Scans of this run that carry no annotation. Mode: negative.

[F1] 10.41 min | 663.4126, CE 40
112.9845 100, 300.9890 78, 595.4363 43, 255.2360 39, 323.2247 36, 248.9630 33, 180.9743 31, 385.1944 28, 459.2031 21, 365.2107 13, 391.2118 12, 298.2389 12, 123.9569 12, 51.9975 10

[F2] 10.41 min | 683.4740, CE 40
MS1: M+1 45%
300.9889 100, 639.4483 26, 76.9892 25, 643.3521 24, 154.0719 24, 85.0309 21

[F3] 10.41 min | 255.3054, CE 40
255.2331 100, 255.2043 4, 255.1912 3, 255.1722 1

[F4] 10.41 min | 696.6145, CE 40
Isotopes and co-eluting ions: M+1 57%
372.2832 100, 301.0107 95, 221.7582 55, 300.9695 53, 469.7128 46

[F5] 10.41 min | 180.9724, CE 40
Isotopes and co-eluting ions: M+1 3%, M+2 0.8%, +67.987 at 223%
112.9846 100, 149.0084 3

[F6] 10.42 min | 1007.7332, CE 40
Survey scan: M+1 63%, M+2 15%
279.2328 100, 218.1252 77, 1007.7396 70, 300.9978 23, 587.3427 18, 414.7933 15, 377.2820 14, 134.9628 13

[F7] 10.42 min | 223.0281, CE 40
223.0281 100, 74.9896 9, 149.0087 8, 206.9965 4, 93.0005 2, 202.9954 1, 116.9958 1, 182.9897 1, 154.9946 1, 110.9754 1, 150.9896 1, 179.1095 1

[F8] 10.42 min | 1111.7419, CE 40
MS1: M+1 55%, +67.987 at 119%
833.5201 100, 301.0077 56, 255.2365 42, 279.2358 25, 300.9665 24, 710.1619 20, 78.9586 19, 241.0142 15, 523.6582 13

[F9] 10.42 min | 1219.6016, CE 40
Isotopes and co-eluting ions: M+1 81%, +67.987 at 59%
214.0271 100, 255.2330 19, 300.9725 17, 112.9843 11, 313.8285 7, 496.0387 6, 303.8762 6, 502.4343 6, 153.8639 6

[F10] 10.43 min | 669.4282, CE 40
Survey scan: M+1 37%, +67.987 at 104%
255.2333 100, 323.2208 74, 214.0706 50, 112.9847 17, 533.4534 14, 391.2257 14, 152.9969 14, 78.9586 12, 300.9737 9, 277.2220 6, 485.0348 3

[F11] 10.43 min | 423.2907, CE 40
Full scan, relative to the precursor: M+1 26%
423.2968 100, 218.0947 77, 255.2330 59, 203.0703 36, 300.9973 25, 355.3222 21, 152.9966 9, 78.9584 9, 202.0647 7, 165.0567 6, 167.0115 6, 110.9844 6, 217.0871 4, 386.9975 3, 335.0012 3, 99.0599 3

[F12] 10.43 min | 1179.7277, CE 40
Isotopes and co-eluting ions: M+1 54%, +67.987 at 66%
300.9909 100, 833.5330 31, 712.2345 28, 158.9565 12, 162.0394 10, 218.0904 9, 422.8011 9, 102.0397 9

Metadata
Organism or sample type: Triticum aestivum
Mass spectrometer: Thermo Q Exactive HF-X Orbitrap
Sample: method: negative polarity, C18; extract: 80% methanol; strain: Zhoumai 22; material: grain; cultivar: ZM22; chromatography: Reversed phase; Thermo Hypersil GOLD C18 (100 x 2.1mm, 1.9um)
Study: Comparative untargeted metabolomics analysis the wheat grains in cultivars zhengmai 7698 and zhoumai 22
